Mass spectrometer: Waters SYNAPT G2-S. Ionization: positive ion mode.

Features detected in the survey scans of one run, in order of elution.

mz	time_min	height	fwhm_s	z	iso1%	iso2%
117.070	2.76	5.2e2	9	-	-	-
186.091	2.78	2.6e3	3	-	-	-
193.086	2.78	7.1e2	8	-	-	-
331.173	2.78	6.3e2	6	-	-	-
362.170	2.78	5.3e2	6	-	-	-
369.152	2.78	4.9e2	7	-	-	-
248.129	2.78	4.2e2	14	-	-	-
463.087	2.79	4.8e3	4	1	24	-
501.173	2.79	3.5e3	6	-	-	-
285.148	2.79	2.3e3	6	-	-	-
107.050	2.79	2.3e3	5	-	-	-
287.055	2.79	2.1e3	4	-	-	-
287.092	2.79	1.4e3	4	-	-	-
221.118	2.79	7.3e2	10	-	-	-
173.097	2.79	7.1e2	3	-	-	-
181.086	2.79	6.7e2	13	-	-	-
117.996	2.79	6.3e2	5	-	-	-
203.106	2.79	4.6e2	12	-	-	-
297.167	2.79	3.9e2	7	-	-	-
174.058	2.81	2.3e3	4	-	-	-
195.102	2.81	1.2e3	6	-	-	-
147.081	2.81	1.0e3	6	-	-	-
120.996	2.81	8.7e2	5	-	-	-
295.153	2.81	7.5e2	9	-	-	-
425.180	2.81	4.9e2	12	-	-	-
170.118	2.83	5.9e3	4	-	-	-
175.148	2.83	5.0e3	4	-	-	-
457.204	2.83	1.8e3	3	-	-	-
189.128	2.83	1.6e3	4	-	-	-
255.160	2.83	1.5e3	4	-	-	-
423.165	2.83	1.0e3	4	-	-	-
119.086	2.83	9.9e2	15	-	-	-
239.127	2.83	9.7e2	6	-	-	-
177.128	2.83	7.3e2	8	-	-	-
229.142	2.83	6.0e2	13	-	-	-
915.407	2.83	4.9e2	7	-	-	-
171.150	2.83	3.4e2	7	-	-	-
191.107	2.84	2.3e3	5	-	-	-
237.149	2.84	1.7e3	8	-	-	-
371.168	2.84	1.3e3	6	-	-	-
306.131	2.84	9.2e2	4	-	-	-
251.128	2.84	5.9e2	14	-	-	-
265.155	2.84	5.4e2	5	-	-	-
309.167	2.84	4.3e2	12	-	-	-
203.143	2.84	3.9e2	11	-	-	-
157.101	2.84	3.7e2	13	-	-	-
268.155	2.86	2.7e3	6	-	-	-
250.144	2.86	2.2e3	3	-	-	-
133.102	2.86	1.6e3	8	-	-	-
175.112	2.86	9.8e2	9	-	-	-
279.171	2.86	7.7e2	6	-	-	-
204.137	2.86	4.7e2	9	-	-	-
342.136	2.86	4.6e2	9	-	-	-
236.092	2.86	3.9e2	16	-	-	-
348.144	2.86	3.3e2	17	-	-	-
275.091	2.88	6.2e3	4	-	-	-
149.060	2.88	4.0e3	4	-	-	-
349.137	2.88	3.2e3	4	-	-	-
473.105	2.88	2.8e3	4	-	-	-
491.118	2.88	2.7e3	4	-	-	-
277.119	2.88	2.2e3	3	-	-	-
121.065	2.88	1.8e3	4	-	-	-
197.118	2.88	1.4e3	6	-	-	-
249.149	2.88	1.3e3	5	-	-	-
181.050	2.88	1.2e3	4	-	-	-
179.107	2.88	9.9e2	8	-	-	-
316.213	2.88	9.6e2	3	-	-	-
257.081	2.88	9.3e2	4	-	-	-
231.138	2.88	5.7e2	6	-	-	-
221.129	2.88	4.8e2	4	-	-	-
213.185	2.90	4.8e3	7	-	-	-
389.217	2.90	3.0e3	4	-	-	-
107.086	2.90	2.9e3	7	-	-	-
447.092	2.90	2.7e3	4	-	-	-
235.168	2.90	1.8e3	5	-	-	-
135.117	2.90	1.7e3	7	-	-	-
240.160	2.90	1.4e3	5	-	-	-
371.205	2.90	1.2e3	4	-	-	-
442.128	2.90	6.9e2	5	-	-	-
443.135	2.90	5.6e2	5	-	-	-
451.121	2.90	4.3e2	7	-	-	-
335.186	2.90	4.2e2	7	-	-	-
121.102	2.91	6.2e3	6	-	-	-
195.175	2.91	5.3e3	6	1	14	-
427.170	2.91	5.2e3	6	1	21	10
387.162	2.91	3.5e3	5	-	-	-
267.158	2.91	2.1e3	5	-	-	-
203.128	2.91	1.8e3	9	-	-	-
525.131	2.91	1.4e3	5	-	-	-
185.118	2.91	1.1e3	10	-	-	-
149.133	2.91	9.1e2	10	-	-	-
157.123	2.91	7.6e2	10	-	-	-
382.207	2.91	6.2e2	5	-	-	-
214.086	2.91	6.2e2	9	-	-	-
403.134	2.91	5.5e2	5	-	-	-
224.127	2.91	4.7e2	8	-	-	-
237.112	2.91	4.6e2	9	-	-	-
413.179	2.91	3.2e2	6	-	-	-
123.044	2.93	2.2e3	4	-	-	-
227.071	2.93	1.1e3	3	-	-	-
151.039	2.93	1.1e3	7	-	-	-
317.102	2.93	8.4e2	3	-	-	-
431.097	2.93	7.2e2	5	-	-	-
153.055	2.93	5.7e2	7	-	-	-
226.144	2.95	3.3e3	5	1	11	-
255.065	2.95	2.4e3	6	-	-	-
311.160	2.95	1.5e3	3	-	-	-
360.145	2.95	2.8e2	11	-	-	-
167.107	2.96	2.8e3	7	-	-	-
151.076	2.96	1.8e3	5	-	-	-
175.148	2.96	9.3e2	6	-	-	-
253.181	2.96	8.9e2	5	-	-	-
413.199	2.96	8.7e2	6	-	-	-
225.125	2.96	4.0e2	5	-	-	-
130.051	2.99	5.4e3	5	-	-	-
247.108	2.99	4.3e3	4	-	-	-
140.107	2.99	3.8e3	4	-	-	-
308.153	2.99	3.1e3	4	-	-	-
241.144	2.99	2.5e3	5	-	-	-
111.081	2.99	2.5e3	6	-	-	-
330.135	2.99	1.8e3	4	-	-	-
401.143	2.99	1.2e3	4	-	-	-
109.065	2.99	1.1e3	4	-	-	-
330.227	2.99	9.9e2	10	-	-	-
251.140	2.99	8.5e2	6	-	-	-
463.088	2.99	7.4e2	5	-	-	-
225.110	2.99	5.2e2	8	-	-	-
223.133	2.99	4.7e2	8	-	-	-
182.118	2.99	3.7e2	6	-	-	-
203.107	2.99	3.6e2	8	-	-	-
125.097	3.01	3.5e3	5	-	-	-
149.097	3.01	2.0e3	6	-	-	-
191.144	3.01	1.8e3	6	-	-	-
264.121	3.01	1.7e3	7	-	-	-
269.173	3.01	1.3e3	11	-	-	-
139.112	3.01	1.3e3	6	-	-	-
265.106	3.01	7.4e2	6	-	-	-
181.123	3.01	6.1e2	13	-	-	-
447.092	3.03	6.0e3	5	1	21	-
369.152	3.03	6.1e2	4	-	-	-
237.148	3.04	3.5e3	5	-	-	-
251.163	3.04	2.6e3	4	-	-	-
219.138	3.04	2.0e3	5	-	-	-
209.154	3.04	9.4e2	6	-	-	-
211.170	3.04	8.2e2	8	-	-	-
268.156	3.04	3.8e2	6	-	-	-
457.088	3.06	5.2e3	3	-	-	-
419.133	3.06	4.4e3	4	-	-	-
123.044	3.06	4.0e3	4	-	-	-
107.050	3.06	2.6e3	4	-	-	-
308.104	3.06	2.5e3	4	-	-	-
133.065	3.06	1.5e3	4	-	-	-
479.165	3.06	1.4e3	4	-	-	-
285.112	3.06	1.4e3	4	-	-	-
339.123	3.06	1.1e3	3	-	-	-
244.155	3.06	7.1e2	3	-	-	-
245.154	3.06	6.5e2	5	-	-	-
320.152	3.06	2.9e2	11	-	-	-
193.159	3.08	1.1e3	6	-	-	-
144.082	3.08	7.4e2	3	-	-	-
547.069	3.10	5.3e3	4	-	-	-
244.029	3.10	1.6e3	6	-	-	-
250.045	3.10	5.6e2	4	-	-	-
423.176	3.10	5.3e2	24	-	-	-
181.086	3.11	2.5e3	4	-	-	-
413.214	3.11	9.0e2	7	-	-	-
302.197	3.11	8.3e2	3	-	-	-
252.160	3.11	3.6e2	10	-	-	-
279.134	3.13	3.3e3	3	-	-	-
150.091	3.13	1.0e3	3	-	-	-
276.126	3.13	7.8e2	9	-	-	-
233.155	3.13	3.6e2	9	-	-	-
293.042	3.13	3.5e2	15	-	-	-
204.102	3.15	1.0e3	5	-	-	-
1132.447	3.15	9.5e2	5	3	121	-
311.144	3.15	7.0e2	6	-	-	-
221.154	3.15	5.6e2	14	-	-	-
226.145	3.16	4.0e3	4	-	-	-
339.123	3.16	4.0e3	5	-	-	-
255.102	3.16	3.9e3	4	-	-	-
401.123	3.16	2.4e3	4	-	-	-
263.055	3.16	2.3e3	4	-	-	-
193.123	3.16	1.9e3	4	-	-	-
135.081	3.16	1.6e3	4	-	-	-
253.143	3.16	1.4e3	4	-	-	-
219.065	3.16	1.3e3	4	-	-	-
151.112	3.16	1.2e3	5	-	-	-
351.017	3.16	9.0e2	10	-	-	-
358.222	3.16	7.4e2	5	-	-	-
517.113	3.16	6.8e2	4	-	-	-
346.168	3.16	5.2e2	7	-	-	-
133.065	3.18	5.7e3	5	-	-	-
147.045	3.18	4.2e3	5	-	-	-
285.112	3.18	3.0e3	4	-	-	-
859.241	3.18	3.0e3	6	-	-	-
347.091	3.18	2.3e3	4	-	-	-
149.060	3.18	1.8e3	4	-	-	-
165.055	3.18	1.8e3	4	-	-	-
189.054	3.18	1.1e3	4	-	-	-
211.133	3.18	7.0e2	4	-	-	-
